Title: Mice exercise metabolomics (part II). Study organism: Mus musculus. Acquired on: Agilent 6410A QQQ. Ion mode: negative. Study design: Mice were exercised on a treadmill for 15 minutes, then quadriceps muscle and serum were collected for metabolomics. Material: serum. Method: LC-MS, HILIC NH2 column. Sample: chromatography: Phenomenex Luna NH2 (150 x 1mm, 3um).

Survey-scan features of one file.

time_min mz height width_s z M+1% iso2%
3.52 262.060 8.3e2 31 - - -
3.54 141.017 2.0e3 85 - - -
3.54 194.987 6.9e2 54 - - -
3.56 211.065 8.9e2 45 - - -
3.57 297.151 1.5e3 10 - - -
3.59 174.958 8.1e2 6 - - -
3.59 444.976 7.7e2 8 - - -
3.59 135.048 7.0e2 25 - - -
3.59 349.017 6.6e2 14 1 35 -
3.62 245.185 8.4e2 27 - - -
3.62 349.022 8.3e2 8 1 28 -
3.64 297.283 1.3e3 7 - - -
3.66 234.004 9.9e2 54 - - -
3.66 332.919 9.8e2 8 - - -
3.66 120.038 7.0e2 62 - - -
3.67 271.087 9.7e2 35 - - -
3.67 331.921 6.7e2 7 - - -
3.72 245.181 8.6e2 8 - - -
3.72 286.103 8.2e2 25 - - -
3.72 210.072 6.6e2 9 - - -
3.74 480.969 8.1e2 32 - - -
3.76 365.268 1.2e3 8 - - -
3.76 356.995 9.1e2 20 - - -
3.76 286.271 8.3e2 11 - - -
3.76 198.956 8.2e2 30 - - -
3.77 319.241 1.1e3 10 - - -
3.77 349.019 7.7e2 8 - - -
3.79 312.045 1.4e3 53 - - -
3.79 121.030 1.4e3 80 - - -
3.79 227.201 1.2e3 15 - - -
3.79 380.254 1.2e3 11 - - -
3.79 136.936 8.8e2 81 - - -
3.81 325.022 1.3e3 23 - - -
3.81 330.975 1.2e3 50 - - -
3.81 265.148 1.0e3 34 - - -
3.81 314.045 7.2e2 59 - - -
3.82 281.250 9.9e2 13 - - -
3.82 209.932 7.7e2 11 - - -
3.82 855.978 7.5e2 89 - - -
3.84 443.141 1.9e3 56 1 43 -
3.84 185.155 7.6e2 16 - - -
3.86 89.025 1.3e3 33 - - -
3.86 430.979 7.0e2 10 - - -
3.87 101.025 1.4e3 48 - - -
3.87 136.892 1.3e3 7 - - -
3.87 271.084 1.3e3 18 - - -
3.87 242.074 1.1e3 10 - - -
3.87 191.054 7.0e2 23 - - -
3.87 210.069 7.0e2 24 - - -
3.89 314.903 1.1e3 6 - - -
3.89 281.247 9.9e2 22 - - -
3.89 262.059 8.6e2 6 - - -
3.89 349.022 8.1e2 7 - - -
3.89 198.954 7.6e2 14 - - -
3.89 316.059 7.0e2 9 - - -
3.91 263.054 1.6e3 30 - - -
3.91 171.102 7.2e2 30 - - -
3.91 442.145 6.7e2 13 - - -
3.92 427.127 1.0e3 34 - - -
3.94 429.126 2.1e3 57 1 26 -
3.94 245.185 9.6e2 28 - - -
3.96 349.019 8.4e2 23 - - -
3.97 130.993 1.7e3 49 - - -
3.97 247.181 6.8e2 29 - - -
3.99 149.045 7.5e2 14 - - -
4.01 351.222 2.1e3 13 - - -
4.01 209.936 8.6e2 7 - - -
4.01 256.380 7.6e2 13 - - -
4.01 435.083 7.1e2 66 - - -
4.02 135.971 8.6e2 21 - - -
4.02 430.975 8.2e2 57 - - -
4.02 428.132 8.1e2 43 - - -
4.04 286.104 7.4e2 7 - - -
4.07 209.933 1.1e3 15 - - -
4.11 297.244 1.3e3 16 - - -
4.11 332.916 1.1e3 49 - - -
4.11 160.844 7.9e2 5 - - -
4.12 263.056 1.7e3 13 - - -
4.12 365.032 9.0e2 14 - - -
4.12 316.063 8.3e2 24 - - -
4.12 234.005 8.3e2 20 - - -
4.14 269.246 1.1e3 23 - - -
4.14 242.221 8.4e2 13 - - -
4.14 285.267 8.3e2 10 - - -
4.14 275.106 6.7e2 19 - - -
4.16 334.153 6.9e2 13 - - -
4.16 185.154 6.7e2 14 - - -
4.16 331.105 6.6e2 9 - - -
4.17 180.990 1.5e3 41 - - -
4.19 195.032 7.5e2 11 - - -
4.19 225.078 6.7e2 9 - - -
4.22 329.095 9.4e2 12 - - -
4.22 347.089 7.1e2 22 - - -
4.22 1033.987 6.7e2 50 - - -
4.26 259.922 7.9e2 34 - - -
4.27 190.014 7.7e2 72 - - -
4.29 234.925 8.8e2 40 - - -
4.29 286.103 8.1e2 10 - - -
4.29 225.082 7.7e2 14 - - -
4.32 271.156 8.8e2 21 - - -
4.34 195.810 2.2e3 12 - - -
4.34 160.842 8.8e2 11 - - -
4.36 380.974 9.3e2 43 - - -
4.36 136.936 9.1e2 27 - - -
4.36 144.066 8.7e2 30 - - -
4.36 967.997 7.7e2 7 - - -
4.37 329.092 1.1e3 30 - - -
4.39 174.955 7.0e2 55 - - -
4.39 233.926 6.9e2 40 - - -
4.41 244.985 6.7e2 28 - - -
4.42 417.073 1.7e3 109 1 33 -
4.42 313.908 7.4e2 77 - - -
4.44 177.042 1.2e3 98 - - -
4.44 213.186 8.9e2 20 - - -
4.46 288.909 1.4e3 44 - - -
4.46 121.031 1.1e3 35 - - -
4.46 234.007 9.5e2 10 - - -
4.46 211.066 7.9e2 34 - - -
4.47 316.062 8.9e2 10 - - -
4.47 344.980 8.0e2 18 - - -
4.47 530.965 7.7e2 17 - - -
4.49 235.182 1.3e3 54 - - -
4.49 389.020 6.8e2 33 - - -
4.51 195.811 2.3e3 13 - - -
4.54 444.977 7.5e2 42 - - -
4.54 302.220 7.2e2 23 - - -
4.56 263.054 1.9e3 29 - - -
4.56 288.069 7.8e2 37 - - -
4.57 334.148 7.2e2 65 - - -
4.59 271.087 1.1e3 17 - - -
4.59 331.918 8.0e2 14 - - -
4.61 744.958 7.1e2 24 - - -
4.62 331.096 8.3e2 12 - - -
4.62 234.004 7.7e2 25 - - -
4.62 347.097 7.2e2 16 - - -
4.64 325.022 1.3e3 36 - - -
4.64 316.065 9.8e2 10 - - -
4.64 311.202 7.1e2 10 - - -
4.66 199.171 2.3e3 12 - - -
4.66 180.991 1.2e3 19 - - -
4.66 968.003 1.1e3 20 - - -
4.67 330.973 1.1e3 11 - - -
4.67 250.041 8.8e2 94 - - -
4.71 233.927 8.2e2 18 - - -
4.71 265.153 6.6e2 7 - - -
4.72 130.997 1.5e3 4 - - -
4.72 230.992 1.4e3 4 - - -
4.72 329.099 1.0e3 5 - - -
4.72 272.882 7.2e2 18 - - -
4.74 235.183 1.3e3 29 - - -
4.74 345.095 1.0e3 8 - - -
4.74 332.922 9.7e2 7 - - -
4.74 380.980 7.8e2 4 - - -
4.76 435.091 9.8e2 10 - - -
4.76 444.983 7.4e2 7 - - -
4.76 288.071 7.1e2 12 - - -
4.77 271.158 1.2e3 41 - - -
4.77 389.021 6.8e2 27 - - -
4.79 230.986 1.5e3 13 - - -
4.79 806.992 9.1e2 9 - - -
4.79 1031.975 7.4e2 34 - - -
4.79 1033.983 6.9e2 12 - - -
4.81 227.202 1.7e3 72 - - -
4.81 136.893 1.0e3 30 - - -
4.81 297.187 1.0e3 11 - - -
4.81 285.181 9.3e2 20 - - -
4.81 265.147 8.6e2 6 - - -
4.81 880.023 7.4e2 88 - - -
4.81 303.232 7.0e2 11 - - -
4.82 276.053 8.6e2 23 - - -
4.82 316.065 8.1e2 27 - - -
4.84 263.053 1.7e3 9 - - -
4.84 241.219 1.1e3 79 - - -
4.84 262.062 7.8e2 12 - - -
4.86 417.074 1.6e3 120 - - -
4.86 329.094 1.0e3 16 - - -
4.86 494.966 7.4e2 7 - - -
4.91 115.076 1.5e3 17 - - -
4.91 330.083 1.3e3 20 - - -
4.91 314.906 9.9e2 19 - - -
4.91 136.937 7.2e2 26 - - -
4.94 494.971 7.1e2 5 - - -
4.96 331.100 9.5e2 18 - - -
4.97 444.981 8.0e2 13 - - -
4.97 194.986 8.0e2 14 - - -
4.97 287.913 7.2e2 70 - - -
4.99 336.899 1.2e3 103 - - -
4.99 234.924 8.2e2 56 - - -
5.04 271.158 1.0e3 25 - - -
5.06 331.108 9.1e2 11 - - -
5.06 250.040 8.5e2 20 - - -
5.07 326.029 8.2e2 20 - - -
5.07 194.989 7.5e2 23 - - -
5.07 171.103 7.1e2 9 - - -
5.07 327.020 7.0e2 19 - - -
5.07 244.988 6.9e2 6 - - -
5.09 235.182 1.2e3 30 - - -
5.09 339.038 9.5e2 13 - - -
5.09 326.032 8.1e2 29 - - -
5.09 225.081 7.3e2 68 - - -
5.11 280.984 1.3e3 13 - - -
5.11 234.006 9.2e2 10 - - -
5.11 262.062 7.3e2 12 - - -
5.14 209.071 1.1e3 7 - - -
5.14 185.152 8.5e2 10 - - -
5.14 331.103 8.2e2 10 - - -
5.16 233.924 8.9e2 20 - - -
5.16 341.034 8.2e2 30 - - -
5.16 275.103 7.3e2 7 - - -
5.16 234.004 7.1e2 11 - - -
5.17 121.030 1.3e3 25 - - -
5.17 177.042 1.2e3 29 - - -
5.17 494.968 8.9e2 27 - - -
5.17 330.077 8.7e2 8 - - -
5.17 244.983 7.5e2 9 - - -
5.17 299.206 6.7e2 7 - - -
5.19 329.095 1.1e3 30 - - -
5.21 209.937 1.0e3 13 - - -
5.21 211.065 7.9e2 55 - - -
5.21 144.067 7.8e2 54 - - -
5.22 430.972 9.8e2 24 - - -
5.22 195.032 7.4e2 21 - - -
5.24 313.182 1.0e3 20 - - -
5.24 115.040 7.8e2 14 - - -
5.26 138.021 8.4e2 27 - - -
5.26 190.016 6.9e2 31 - - -
5.27 345.090 1.4e3 59 - - -
5.27 339.034 1.4e3 190 - - -
5.27 365.029 1.2e3 10 - - -
5.27 276.049 8.2e2 14 - - -
5.27 288.067 6.9e2 30 - - -
5.31 316.061 9.4e2 36 - - -
5.31 644.959 9.0e2 111 - - -
5.31 173.958 6.8e2 57 - - -
5.31 855.978 6.7e2 58 - - -
5.32 344.981 7.3e2 43 - - -
5.34 250.040 9.6e2 13 - - -
5.36 332.915 1.0e3 11 - - -
5.37 250.980 7.1e2 22 - - -
5.39 327.021 7.6e2 17 - - -
5.39 380.979 6.8e2 12 - - -
5.39 394.978 6.7e2 24 - - -
5.41 316.066 8.3e2 14 - - -
5.41 365.035 8.1e2 11 - - -
5.41 286.104 7.8e2 36 - - -
5.42 330.083 9.6e2 19 - - -
5.42 430.975 7.4e2 40 - - -
5.44 180.995 1.4e3 20 - - -
5.44 293.177 7.5e2 28 - - -
5.46 276.934 6.7e2 13 - - -
5.47 271.161 1.2e3 39 - - -
5.47 135.972 7.8e2 89 - - -
5.49 262.062 9.5e2 13 - - -
5.49 334.149 9.0e2 25 - - -
5.49 806.989 7.9e2 62 - - -
5.49 195.036 7.3e2 10 - - -
5.51 274.053 2.0e3 187 - - -
5.51 968.002 9.8e2 74 - - -
5.51 265.151 7.3e2 19 - - -
5.52 444.976 8.0e2 30 - - -
5.54 345.087 1.3e3 11 - - -
5.54 341.031 6.8e2 6 - - -
5.56 250.042 1.0e3 6 - - -
5.59 288.910 1.9e3 145 - - -
5.59 271.086 1.1e3 111 - - -
5.59 234.005 8.6e2 28 - - -
5.59 388.820 7.7e2 54 - - -
5.61 315.257 1.2e3 11 - - -
5.62 199.806 1.4e3 280 - - -
5.62 121.031 1.2e3 36 - - -
5.62 244.987 6.8e2 34 - - -
5.64 199.170 1.0e3 7 - - -
5.64 136.936 8.9e2 8 - - -
5.64 351.228 8.2e2 42 - - -
5.64 211.931 7.1e2 24 - - -
5.67 280.984 9.7e2 52 - - -
5.69 209.935 1.2e3 80 - - -
5.72 233.926 9.0e2 57 - - -
5.74 209.069 1.2e3 41 - - -
5.74 330.974 1.0e3 7 - - -
5.74 235.181 1.0e3 15 - - -
5.74 544.965 9.4e2 98 - - -
5.77 230.988 1.6e3 75 - - -
5.77 365.031 1.1e3 95 - - -
5.77 234.926 7.9e2 12 - - -
5.77 276.051 7.3e2 25 - - -
5.77 435.084 7.2e2 89 - - -
5.79 312.909 2.3e3 242 - - -
5.79 394.976 7.8e2 73 - - -
5.79 347.090 7.2e2 18 - - -
5.81 330.920 2.1e3 197 - - -
5.81 260.919 6.8e2 72 - - -
5.82 209.068 1.1e3 21 - - -
5.82 326.032 7.4e2 17 - - -
5.82 288.067 7.0e2 8 - - -
5.84 262.066 8.7e2 24 - - -
5.84 265.147 7.3e2 23 - - -
5.84 331.100 6.7e2 6 - - -
5.86 265.150 6.6e2 9 - - -
5.87 332.917 1.1e3 103 - - -
5.87 444.979 6.7e2 39 - - -
5.91 388.822 6.7e2 11 - - -
5.92 325.021 1.5e3 64 - - -
5.92 158.128 8.0e2 39 - - -
5.92 276.936 6.6e2 12 - - -
5.94 330.084 8.2e2 23 - - -
5.96 316.066 9.3e2 24 - - -
5.96 257.927 9.0e2 53 - - -
5.96 276.054 8.3e2 14 - - -
5.97 271.158 1.0e3 20 - - -
5.99 284.270 8.4e2 50 - - -
5.99 174.957 7.8e2 84 - - -
5.99 287.911 6.7e2 19 - - -
6.01 341.033 7.1e2 67 - - -
6.02 494.969 8.7e2 36 - - -
6.04 329.093 1.2e3 14 - - -
6.04 144.070 6.8e2 8 - - -
6.06 330.080 9.4e2 19 - - -
6.07 347.096 7.0e2 11 - - -
6.09 325.019 1.5e3 25 - - -
6.09 195.036 8.4e2 17 - - -
6.11 234.924 9.0e2 29 - - -
6.11 288.066 7.9e2 8 - - -
6.14 235.183 1.3e3 34 - - -
6.14 138.018 7.3e2 24 - - -
6.14 244.988 7.2e2 17 - - -
6.16 225.082 8.9e2 32 - - -
6.17 271.162 9.1e2 10 - - -
6.17 356.995 6.6e2 25 - - -
6.21 326.030 7.5e2 41 - - -
6.21 311.912 6.8e2 43 - - -
6.22 160.843 1.0e3 132 - - -
6.22 880.021 7.6e2 31 - - -
6.24 262.064 1.1e3 10 - - -
6.24 276.052 7.3e2 22 - - -
6.24 380.976 7.0e2 51 - - -
6.26 263.055 2.1e3 187 - - -
6.26 330.973 1.2e3 36 - - -
6.26 257.923 8.8e2 9 - - -
6.26 594.963 8.4e2 46 - - -
6.27 544.971 6.9e2 9 - - -
6.27 316.062 6.6e2 9 - - -
6.29 444.974 8.0e2 11 - - -
6.31 262.060 8.4e2 10 - - -
6.32 130.996 1.5e3 9 - - -
6.32 271.158 1.1e3 45 - - -
6.34 180.992 1.5e3 47 - - -
6.34 177.041 1.1e3 6 - - -
6.34 544.964 7.3e2 12 - - -
6.36 314.906 1.1e3 84 - - -
6.37 329.093 9.2e2 32 - - -
6.39 209.070 1.2e3 25 - - -
6.41 234.005 7.6e2 27 - - -
6.41 694.963 7.2e2 12 - - -
6.42 235.182 1.1e3 19 - - -
6.44 330.975 9.6e2 8 - - -
6.46 331.921 6.6e2 27 - - -
6.49 250.046 7.8e2 9 - - -
6.49 480.969 6.8e2 44 - - -
6.52 314.904 1.0e3 8 - - -
6.52 276.932 8.4e2 12 - - -
6.54 430.974 7.3e2 30 - - -
6.56 135.972 8.7e2 32 - - -
6.56 330.086 8.5e2 12 - - -
6.57 331.098 8.5e2 13 - - -
6.59 257.925 1.2e3 25 - - -
6.59 330.971 1.0e3 15 - - -
6.59 211.066 8.6e2 41 - - -
6.59 190.015 7.8e2 9 - - -
6.61 136.893 9.9e2 147 - - -
6.62 241.218 9.9e2 80 - - -
6.62 194.987 7.5e2 21 - - -
6.64 265.148 6.6e2 21 - - -
6.66 233.925 1.0e3 59 - - -
6.66 250.042 9.0e2 20 - - -
6.67 330.081 1.1e3 22 - - -
6.67 209.933 8.9e2 15 - - -
6.67 334.150 7.1e2 46 - - -
6.69 262.061 9.8e2 33 - - -
6.69 116.964 6.6e2 43 - - -
6.71 209.068 1.1e3 18 - - -
6.71 336.899 1.0e3 91 - - -
6.71 174.957 7.4e2 23 - - -
6.72 227.202 1.3e3 110 - - -
6.74 314.906 1.1e3 30 - - -
6.74 326.034 8.1e2 16 - - -
6.76 694.956 8.8e2 66 - - -
6.76 855.979 8.1e2 117 - - -
6.76 444.976 7.1e2 27 - - -
6.77 329.096 8.2e2 14 - - -
6.77 162.842 6.8e2 4 - - -
6.77 135.973 6.7e2 13 - - -
6.79 339.035 1.2e3 141 - - -
6.79 232.996 8.2e2 10 - - -
6.81 234.923 8.4e2 36 - - -
6.82 241.220 7.3e2 9 - - -
6.86 341.034 7.4e2 20 - - -
6.87 394.979 6.8e2 23 - - -
6.89 394.973 6.6e2 20 - - -
6.92 154.948 2.1e3 242 - - -
